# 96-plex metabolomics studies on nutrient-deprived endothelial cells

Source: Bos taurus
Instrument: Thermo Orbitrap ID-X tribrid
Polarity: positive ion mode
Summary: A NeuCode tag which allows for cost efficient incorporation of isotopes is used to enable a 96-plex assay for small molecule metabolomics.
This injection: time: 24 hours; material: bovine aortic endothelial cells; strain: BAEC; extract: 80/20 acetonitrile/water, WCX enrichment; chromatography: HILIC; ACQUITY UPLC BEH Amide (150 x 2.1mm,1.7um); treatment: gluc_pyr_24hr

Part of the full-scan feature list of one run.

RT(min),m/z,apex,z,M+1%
2.54,316.321,2.1e6,1,20
2.79,312.363,7.9e6,1,23
2.84,288.290,2.5e6,1,18
2.87,284.332,1.3e6,1,22
3.39,309.327,1.9e6,1,24
3.40,258.279,1.6e6,1,17
3.44,315.289,1.4e6,1,16
3.60,256.177,5.5e6,-,-
3.62,288.290,1.8e6,1,19
3.78,291.319,1.4e6,1,18
3.79,259.359,9.9e5,-,-
3.81,259.350,1.5e6,-,-
3.84,249.290,1.5e6,1,16
4.11,257.335,2.2e6,-,-
4.11,259.321,1.1e6,-,-
4.12,221.244,9.8e5,-,-
4.13,250.237,1.2e6,1,9
4.13,251.243,1.2e6,1,9
4.16,257.345,1.2e6,-,-
4.21,289.252,1.4e6,-,-
4.21,256.331,1.8e6,-,-
4.24,290.258,1.3e6,-,-
4.26,289.253,1.0e6,-,-
4.37,256.331,8.9e6,-,-
4.37,249.287,2.1e6,-,-
4.42,256.339,3.8e6,1,13
4.45,254.330,1.7e6,-,-
4.47,255.696,1.2e6,-,-
4.50,252.322,5.5e6,-,-
4.50,251.311,2.3e6,-,-
4.50,251.309,1.0e6,-,-
4.52,255.336,4.9e7,-,-
4.52,256.331,3.5e7,1,13
4.52,258.346,1.3e7,-,-
4.52,254.340,9.5e6,1,1
4.52,249.287,8.1e6,1,10
4.52,257.350,3.4e6,-,-
4.52,252.315,3.3e6,1,9
4.52,254.334,2.6e6,-,-
4.52,251.325,1.5e6,1,21
4.52,257.331,1.5e6,1,7
4.52,257.340,1.0e6,-,-
4.55,256.339,7.5e6,1,10
4.55,248.284,3.8e6,-,-
4.55,249.299,3.7e6,-,-
4.55,248.281,3.2e6,-,-
4.55,254.316,2.5e6,-,-
4.55,253.309,2.4e6,1,7
4.55,253.325,1.7e6,1,9
4.55,251.315,1.5e6,-,-
4.55,254.337,1.5e6,-,-
4.55,253.327,1.4e6,-,-
4.55,249.296,1.3e6,1,15
4.55,254.327,1.3e6,-,-
4.55,259.350,1.2e6,-,-
4.55,248.294,1.0e6,-,-
4.58,288.228,1.2e6,-,-
4.58,256.339,5.9e6,-,-
4.58,254.248,1.5e6,1,17
4.64,228.657,1.2e6,2,22
4.72,254.248,1.7e6,-,-
4.73,242.315,4.5e6,1,12
4.73,238.306,1.2e6,-,-
4.73,241.319,1.1e6,-,-
4.73,239.294,1.0e6,1,8
4.73,240.300,1.0e6,-,-
4.78,256.177,6.1e6,1,11
4.78,230.166,1.0e7,2,18
4.78,231.676,4.4e6,-,-
4.78,226.256,1.5e6,1,7
4.78,229.159,1.4e6,-,-
5.53,246.087,1.2e6,-,-
5.55,243.287,1.4e6,-,-
5.91,243.282,2.1e6,-,-
5.91,242.277,1.9e6,1,28
6.00,242.284,8.1e6,1,2
6.02,241.271,1.6e6,-,-
6.04,243.282,2.7e7,1,8
6.04,242.277,1.9e7,-,-
6.07,242.284,7.5e6,-,-
6.07,241.271,1.2e6,-,-
6.31,242.161,3.1e6,-,-
6.31,245.309,1.1e6,-,-
6.38,242.284,1.0e7,-,-
6.38,245.309,1.8e6,-,-
6.47,243.288,1.9e6,-,-
6.54,244.211,2.3e6,-,-
6.57,245.217,2.5e6,-,-
6.59,242.285,1.0e7,-,-
6.61,244.211,2.8e6,-,-
6.63,245.217,2.5e6,-,-
6.77,217.151,7.0e6,-,-
6.80,214.123,7.3e6,-,-
6.85,212.122,1.7e6,-,-
6.90,213.120,2.3e6,-,-
6.90,217.145,1.2e6,-,-
6.93,212.116,2.5e7,-,-
6.93,211.119,1.8e7,-,-
6.93,215.144,1.6e7,-,-
6.93,213.126,1.5e7,-,-
6.93,216.141,1.3e7,-,-
6.98,214.129,1.2e6,-,-
7.01,212.116,2.6e7,-,-
7.01,211.119,1.7e7,1,9
7.01,213.126,1.6e7,-,-
7.01,214.123,9.0e6,1,10
7.01,217.151,8.4e6,-,-
7.06,214.123,7.9e6,-,-
7.06,216.147,1.2e6,-,-
7.09,217.151,8.1e6,-,-
7.10,212.116,2.4e7,-,-
7.12,214.123,8.1e6,-,-
7.23,242.285,1.7e6,-,-
7.23,212.116,1.8e7,-,-
7.23,208.133,1.8e6,1,16
7.24,217.151,5.5e6,-,-
7.27,213.126,8.9e6,-,-
7.27,213.250,3.9e6,-,-
7.27,215.260,2.4e6,-,-
7.27,211.241,2.1e6,1,18
7.27,213.120,1.5e6,-,-
7.27,213.253,1.5e6,-,-
7.27,211.238,1.3e6,-,-
7.27,210.234,1.3e6,1,22
7.27,208.222,1.2e6,-,-
7.27,208.219,1.1e6,-,-
7.29,249.254,9.0e6,-,-
7.29,244.228,8.9e6,-,-
7.29,247.247,8.0e6,-,-
7.29,246.244,7.7e6,-,-
7.29,243.210,7.6e6,-,-
7.29,244.237,7.4e6,-,-
7.29,245.235,7.0e6,-,-
7.29,243.228,6.8e6,-,-
7.29,244.231,6.5e6,-,-
7.29,245.229,6.5e6,-,-
7.29,242.225,6.4e6,-,-
7.29,242.222,6.4e6,-,-
7.29,245.219,6.3e6,-,-
7.29,247.226,6.2e6,-,-
7.29,242.219,6.1e6,-,-
7.29,246.231,5.6e6,-,-
7.29,242.206,5.3e6,-,-
7.29,243.213,4.7e6,-,-
7.30,214.251,2.5e6,1,8
7.30,213.247,2.4e6,-,-
7.30,214.256,2.4e6,-,-
7.30,214.254,1.9e6,-,-
7.30,212.244,1.8e6,1,16
7.30,215.263,1.4e6,1,8
7.30,212.122,1.3e6,-,-
7.31,244.210,8.6e6,-,-
7.31,245.240,8.3e6,-,-
7.31,242.216,8.3e6,-,-
7.31,245.222,8.1e6,-,-
7.31,243.225,8.0e6,-,-
7.31,244.215,7.9e6,-,-
7.31,242.204,7.8e6,-,-
7.31,245.238,7.0e6,-,-
7.31,243.207,6.9e6,1,10
7.31,245.213,6.8e6,1,7
7.31,242.192,6.8e6,1,11
7.31,244.226,6.7e6,-,-
7.31,242.213,6.6e6,-,-
7.31,243.219,6.5e6,-,-
7.31,243.231,6.5e6,-,-
7.31,245.232,6.1e6,-,-
7.31,243.222,6.1e6,-,-
7.31,245.211,5.6e6,1,8
7.31,242.210,5.6e6,-,-
7.31,242.198,3.9e6,1,13
7.31,242.201,3.5e6,1,15
7.31,238.230,9.9e5,-,-
7.31,247.232,9.2e6,1,25
7.31,248.229,8.7e6,1,8
7.31,246.228,8.5e6,-,-
7.31,248.259,8.1e6,-,-
7.31,248.253,8.0e6,-,-
7.31,249.256,7.9e6,-,-
7.31,248.262,7.8e6,-,-
7.31,247.235,7.7e6,-,-
7.31,246.241,7.6e6,-,-
7.31,250.248,7.4e6,1,6
7.31,244.234,7.3e6,-,-
7.31,244.212,7.1e6,-,-
7.31,246.220,7.1e6,-,-
7.31,246.247,7.1e6,-,-
7.31,249.264,7.1e6,-,-
7.31,250.272,7.0e6,1,8
7.31,249.244,7.0e6,-,-
7.31,247.241,6.9e6,-,-
7.31,246.235,6.8e6,-,-
7.31,250.266,6.8e6,1,12
7.31,249.236,6.8e6,1,10
7.31,247.253,6.6e6,-,-
7.31,249.262,6.6e6,-,-
7.31,248.241,6.6e6,-,-
7.31,248.248,6.5e6,-,-
7.31,248.251,6.5e6,-,-
7.31,246.250,6.5e6,-,-
7.31,245.216,6.5e6,1,7
7.31,249.247,6.4e6,-,-
7.31,249.259,6.4e6,-,-
7.31,250.263,6.4e6,1,9
7.31,247.250,6.3e6,-,-
7.31,250.256,6.2e6,1,11
7.31,246.226,6.1e6,-,-
7.31,245.243,6.1e6,-,-
7.31,246.238,6.1e6,-,-
7.31,247.256,6.1e6,-,-
7.31,248.232,5.9e6,1,12
7.31,248.256,5.9e6,-,-
7.31,247.229,5.9e6,-,-
7.31,247.244,5.7e6,-,-
7.31,245.225,5.5e6,-,-
7.31,243.216,5.2e6,-,-
7.31,249.241,5.1e6,-,-
7.31,250.260,5.1e6,1,11
7.31,250.269,5.1e6,1,13
7.31,250.275,5.0e6,1,11
7.31,246.223,4.9e6,-,-
7.31,248.238,4.8e6,-,-
7.31,243.204,4.7e6,1,15
7.31,250.250,3.7e6,1,12
7.31,247.238,3.4e6,-,-
7.31,248.244,2.3e6,-,-
7.31,240.243,1.4e6,1,13
7.32,215.144,9.5e6,-,-
7.34,244.217,6.7e6,-,-
7.34,244.223,6.3e6,-,-
7.37,211.241,1.1e6,-,-
7.39,250.252,1.1e6,-,-
7.48,217.151,3.0e6,-,-
7.53,215.144,4.9e6,-,-
7.57,238.231,1.5e6,-,-
7.57,243.288,1.3e6,-,-
7.71,215.144,3.3e6,-,-
7.73,242.285,7.9e6,1,19
7.73,245.295,1.5e7,1,19
7.73,248.295,2.8e6,-,-
7.76,242.291,4.2e6,-,-
7.76,241.255,1.0e6,-,-
7.76,244.289,7.1e6,1,1
7.76,211.119,3.4e6,-,-
7.76,208.234,1.0e6,-,-
7.78,242.291,1.3e7,-,-
7.78,247.305,1.8e6,-,-
7.78,246.181,1.5e6,-,-
7.79,209.238,1.7e6,-,-
7.81,248.295,3.5e6,1,17
7.81,250.302,1.3e6,-,-
7.83,246.302,1.4e7,-,-
7.83,251.209,4.0e6,-,-
7.86,245.171,4.4e6,-,-
7.86,237.251,2.4e6,1,12
7.86,236.247,1.6e6,-,-
7.87,209.238,1.6e6,-,-
7.89,236.244,2.3e6,1,13
7.90,211.119,2.4e6,-,-
7.91,242.291,3.1e7,1,16
7.91,243.297,6.2e7,1,26
7.91,248.199,2.8e7,1,3
7.91,251.209,2.3e7,-,-
7.91,249.199,1.4e7,1,4
7.91,248.193,1.2e7,1,7
7.91,248.191,1.1e7,1,8
7.91,250.206,1.1e7,-,-
7.91,251.212,9.8e6,-,-
7.91,247.189,6.3e6,-,-
7.91,249.202,6.1e6,-,-
7.91,249.197,5.8e6,1,10
7.91,251.218,4.3e6,-,-
7.91,251.215,3.6e6,-,-
7.91,241.285,2.4e6,-,-
7.91,246.184,1.5e6,-,-
7.94,245.171,2.1e7,1,6
7.94,242.285,7.2e6,-,-
7.94,244.295,2.7e6,-,-
7.94,240.270,1.0e6,-,-
7.94,247.186,6.3e6,-,-
7.94,251.194,3.5e6,-,-
7.96,243.297,6.1e7,-,-
7.96,247.184,3.6e6,-,-
7.97,215.144,2.2e6,-,-
7.97,217.151,1.4e6,-,-
7.99,244.302,1.3e7,-,-
7.99,250.248,1.2e6,-,-
8.01,214.123,1.2e6,-,-
8.04,241.285,1.2e6,-,-
8.06,250.248,1.2e6,1,16
8.06,211.250,2.1e6,-,-
8.09,250.267,1.8e6,-,-
8.09,249.263,1.4e6,-,-
8.11,249.260,1.2e6,-,-
8.13,247.241,1.1e6,-,-
8.21,243.265,2.9e6,-,-
8.21,211.119,1.5e6,-,-
8.21,213.239,1.2e6,-,-
8.22,298.340,1.0e6,-,-
8.23,242.258,1.7e6,-,-
8.23,212.116,2.4e6,-,-
8.24,293.336,2.1e6,-,-
8.24,293.331,1.4e6,-,-
8.26,244.271,1.5e6,-,-
8.27,295.343,1.0e6,-,-
8.29,243.288,1.4e6,-,-
8.29,215.144,1.5e6,-,-
8.31,242.285,7.5e6,-,-
8.31,248.295,1.7e6,-,-
8.31,214.245,3.5e6,-,-
8.31,213.126,1.4e6,-,-
8.31,211.119,1.4e6,-,-
8.34,242.258,4.7e6,-,-
8.34,243.265,4.2e6,-,-
8.34,243.273,3.4e6,-,-
8.34,242.261,3.2e6,-,-
8.34,243.268,2.6e6,-,-
8.34,245.268,1.1e6,-,-
8.36,246.283,3.0e6,-,-
8.36,241.255,2.5e6,-,-
8.36,212.116,2.3e6,-,-
8.36,213.239,1.4e6,-,-
8.36,213.263,1.1e6,-,-
8.39,250.307,5.5e6,1,11
8.39,249.301,1.5e6,-,-
8.39,213.247,4.8e6,1,9
8.39,214.245,4.6e6,-,-
8.42,215.251,3.5e6,1,12
8.42,301.225,1.1e6,-,-
8.42,302.229,1.1e6,-,-
8.42,301.223,1.1e6,-,-
8.42,300.220,1.1e6,-,-
8.44,216.266,2.5e6,1,15
8.46,213.247,4.9e6,1,11
8.46,216.263,1.7e6,1,22
8.46,215.284,1.1e6,1,18
8.53,212.116,1.7e6,-,-
8.56,215.252,2.4e6,1,4
8.56,213.126,1.3e6,-,-
8.62,213.126,1.2e6,-,-
8.62,211.119,1.1e6,1,12
8.63,212.116,1.8e6,-,-
8.63,293.290,1.6e6,1,23
8.65,213.263,1.3e6,1,11
8.65,292.284,1.6e6,1,11
8.67,215.252,2.1e6,-,-
8.74,209.205,2.3e6,1,20
8.77,212.116,1.6e6,-,-
8.77,213.241,1.2e6,-,-
8.81,214.155,2.3e6,-,-
8.88,215.251,5.4e6,-,-
8.88,216.222,1.8e6,-,-
8.89,215.252,1.9e7,-,-
8.91,214.245,4.9e7,-,-
8.93,213.239,9.3e6,-,-
8.95,211.236,9.7e6,-,-
8.95,214.254,2.7e6,-,-
8.95,210.229,1.6e6,-,-
8.95,210.227,1.2e6,-,-
8.96,213.249,7.5e6,1,15
8.96,207.211,6.7e6,1,12
8.96,216.252,4.2e6,1,14
8.96,209.218,3.6e6,-,-
8.96,212.246,1.1e6,-,-
8.98,215.251,3.7e8,1,8
8.98,214.245,3.0e8,-,-
8.98,213.239,2.3e7,-,-
8.98,211.231,1.7e7,1,16
8.98,209.224,1.0e7,-,-
8.98,211.218,9.7e6,1,10
8.98,209.205,9.1e6,1,3
8.98,207.217,3.2e6,-,-
8.98,210.239,3.0e6,-,-
9.00,211.236,1.4e7,1,9
9.00,216.267,6.9e6,-,-
9.00,211.245,3.7e6,-,-
9.00,210.233,1.9e6,-,-
9.00,212.240,1.0e6,-,-
9.02,213.249,7.6e6,1,18
9.02,208.226,4.1e6,1,21
9.02,212.251,2.3e6,-,-
9.02,208.212,1.3e6,-,-
9.02,207.199,9.8e5,-,-
9.03,215.251,3.6e8,1,9
9.03,213.239,2.2e7,-,-
9.05,211.238,9.4e6,-,-
9.05,211.241,2.7e6,-,-
9.14,214.245,1.0e8,-,-
9.15,297.267,2.8e6,1,11
9.15,298.276,1.1e6,1,28
9.17,211.237,2.5e6,-,-
9.17,296.264,2.5e6,1,28
9.19,216.255,5.6e6,1,3
9.21,210.234,2.2e6,-,-
9.21,213.250,1.5e6,-,-
9.21,215.261,1.0e6,-,-
9.22,208.216,6.0e6,1,14
9.22,213.239,3.8e6,-,-
9.24,210.228,4.1e6,1,22
9.24,211.247,1.3e6,1,23
